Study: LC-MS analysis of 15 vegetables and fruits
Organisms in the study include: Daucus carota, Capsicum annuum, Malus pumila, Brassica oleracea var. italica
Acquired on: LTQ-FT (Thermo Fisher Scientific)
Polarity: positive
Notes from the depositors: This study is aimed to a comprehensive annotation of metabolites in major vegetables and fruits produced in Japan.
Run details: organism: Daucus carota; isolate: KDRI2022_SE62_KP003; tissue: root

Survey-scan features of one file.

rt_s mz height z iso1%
942 234.060 4.3e4 - -
946 749.426 9.5e3 - -
951 847.068 1.1e4 - -
955 725.192 5.4e3 - -
961 310.112 3.7e4 - -
961 304.247 5.0e3 - -
972 245.076 1.9e4 - -
972 380.973 1.4e4 - -
976 228.107 9.3e3 - -
983 379.966 2.5e4 - -
983 693.126 1.0e4 - -
983 846.079 9.8e3 - -
986 562.952 9.8e3 - -
986 322.968 8.9e3 - -
986 229.975 5.7e3 - -
990 293.008 2.6e4 - -
994 321.961 1.5e4 - -
994 615.794 1.3e4 - -
998 473.069 1.1e4 - -
998 219.026 1.1e4 - -
998 635.123 7.2e3 - -
1002 531.062 1.6e4 - -
1002 322.970 8.5e3 - -
1002 530.053 7.6e3 - -
1006 339.050 7.2e3 - -
1010 460.202 5.2e4 1 20
1010 837.112 5.5e3 - -
1013 298.149 1.1e4 - -
1013 285.221 7.7e3 - -
1017 748.642 1.8e4 - -
1017 369.011 1.0e4 - -
1017 670.708 1.0e4 - -
1017 305.269 7.2e3 - -
1020 613.691 1.3e4 - -
1020 959.685 9.6e3 - -
1023 751.772 9.5e3 - -
1023 564.168 6.5e3 - -
1027 446.185 7.5e3 - -
1031 432.171 6.5e3 - -
1040 242.990 9.9e3 - -
1040 428.038 6.8e3 - -
1044 747.088 1.8e4 - -
1044 1381.374 1.1e4 - -
1044 366.108 6.8e3 - -
1049 564.176 5.7e3 - -
1049 530.058 3.9e3 - -
1052 738.149 5.9e3 - -
1055 585.106 1.0e4 - -
1063 268.104 1.9e4 - -
1063 305.268 4.8e3 - -
1072 959.674 8.4e3 - -
1076 492.173 1.0e4 - -
1076 1120.612 8.3e3 - -
1076 386.164 5.4e3 - -
1076 368.000 4.6e3 - -
1079 962.241 1.1e4 - -
1082 333.299 9.5e3 - -
1082 931.194 8.8e3 - -
1082 325.042 7.1e3 - -
1090 283.262 4.5e3 - -
1094 789.358 7.8e3 - -
1094 708.222 5.7e3 - -
1098 319.284 5.4e3 - -
1098 441.101 4.9e3 - -
1102 273.257 5.2e3 - -
1106 339.049 4.4e3 - -
1113 366.109 7.2e3 - -
1113 235.169 5.4e3 - -
1116 304.247 7.1e3 - -
1120 432.170 3.8e3 - -
1125 321.057 6.6e3 - -
1128 671.969 1.1e4 - -
1133 1124.113 6.3e3 - -
1133 1122.355 5.4e3 - -
1133 428.037 4.1e3 - -
1145 847.060 6.9e3 - -
1145 446.184 6.7e3 - -
1148 670.718 6.5e3 - -
1151 615.790 9.7e3 - -
1156 432.172 4.7e3 - -
1160 843.097 1.5e4 - -
1160 736.740 6.6e3 - -
1160 414.043 4.6e3 - -
1160 299.063 4.2e3 - -
1165 385.093 4.8e3 - -
1165 530.055 4.1e3 - -
1180 145.049 1.3e4 - -
1180 437.343 7.1e3 - -
1180 724.193 5.8e3 - -
1183 204.086 2.5e4 - -
1189 686.248 2.5e4 - -
1189 198.097 2.2e4 - -
1189 527.157 1.9e4 - -
1194 543.131 5.5e4 1 21
1194 226.128 9.3e3 - -
1194 535.343 4.0e3 - -
1198 324.206 4.3e4 - -
1198 297.081 1.4e4 - -
1198 332.279 7.3e3 - -
1198 294.263 6.1e3 - -
1202 703.263 4.8e3 - -
1202 299.060 4.6e3 - -
1206 576.094 7.8e3 - -
1211 396.035 8.2e3 - -
1211 392.152 5.9e3 - -
1215 163.060 3.2e4 - -
1219 962.245 3.0e4 - -
1224 675.749 4.8e4 - -
1224 612.644 4.0e4 - -
1224 750.204 3.7e4 - -
1224 670.708 1.6e4 - -
1224 751.767 1.3e4 - -
1228 748.644 2.8e4 - -
1228 964.824 2.6e4 - -
1228 223.063 2.2e4 - -
1228 962.232 2.1e4 - -
1228 615.795 1.8e4 - -
1232 238.092 4.2e4 - -
1232 613.945 3.6e4 - -
1232 671.963 2.5e4 - -
1238 619.044 2.5e4 - -
1243 427.017 8.6e3 - -
1252 572.358 7.3e3 - -
1261 566.206 2.7e4 - -
1261 363.155 1.0e4 - -
1261 304.247 7.0e3 - -
1264 362.142 1.3e4 - -
1264 392.153 9.9e3 - -
1268 332.278 7.0e3 - -
1277 319.285 5.3e3 - -
1281 387.175 1.5e4 - -
1281 388.181 1.0e4 - -
1286 959.678 1.0e4 - -
1290 337.197 9.0e3 - -
1290 383.077 7.5e3 - -
1295 526.214 1.6e4 - -
1295 967.412 1.2e4 - -
1295 307.150 8.4e3 - -
1299 312.165 1.8e4 - -
1303 478.140 3.2e4 2 35
1303 612.644 2.1e4 - -
1303 649.198 1.3e4 - -
1303 172.169 9.0e3 - -
1303 749.415 6.1e3 - -
1307 308.079 2.5e4 2 24
1311 651.113 1.4e4 - -
1311 132.102 1.1e4 - -
1311 484.114 1.0e4 - -
1316 266.196 1.0e4 - -
1320 847.068 9.5e3 - -
1320 325.210 9.5e3 - -
1324 522.378 7.8e3 - -
1329 702.256 6.1e3 - -
1329 294.264 5.6e3 - -
1334 344.091 7.7e3 - -
1334 235.168 4.4e3 - -
1339 193.070 9.5e3 - -
1339 723.195 6.1e3 - -
1354 308.091 9.9e3 - -
1354 207.159 6.6e3 - -
1354 839.167 5.7e3 - -
1358 283.262 4.8e3 - -
1362 702.270 4.2e3 - -
1372 350.328 4.7e3 - -
1382 332.133 1.4e4 - -
1382 285.220 7.7e3 - -
1382 336.128 5.9e3 - -
1382 319.283 4.4e3 - -
1386 324.127 3.3e3 - -
1391 614.159 1.0e4 - -
1391 589.077 4.0e3 - -
1396 229.154 5.5e3 - -
1396 195.087 3.6e3 - -
1400 846.061 7.2e3 - -
1416 284.098 7.8e3 - -
1416 437.345 7.7e3 - -
1420 365.105 2.2e4 - -
1428 522.377 2.1e4 - -
1431 846.066 1.7e4 - -
1434 673.219 5.1e4 - -
1434 612.645 4.4e4 - -
1434 312.165 4.3e4 - -
1434 748.640 3.6e4 - -
1434 843.096 3.5e4 - -
1434 305.063 3.5e4 - -
1434 610.565 2.9e4 - -
1434 266.196 2.8e4 - -
1434 173.128 2.8e4 - -
1434 418.315 2.1e4 - -
1434 319.149 1.0e4 - -
1436 613.895 4.2e4 - -
1436 263.196 1.8e4 - -
1439 674.480 3.1e4 - -
1439 962.240 2.6e4 - -
1439 967.415 2.1e4 - -
1439 380.299 1.6e4 - -
1442 967.429 2.0e4 - -
1447 516.227 6.1e4 - -
1450 423.089 3.4e4 - -
1450 402.160 2.1e4 - -
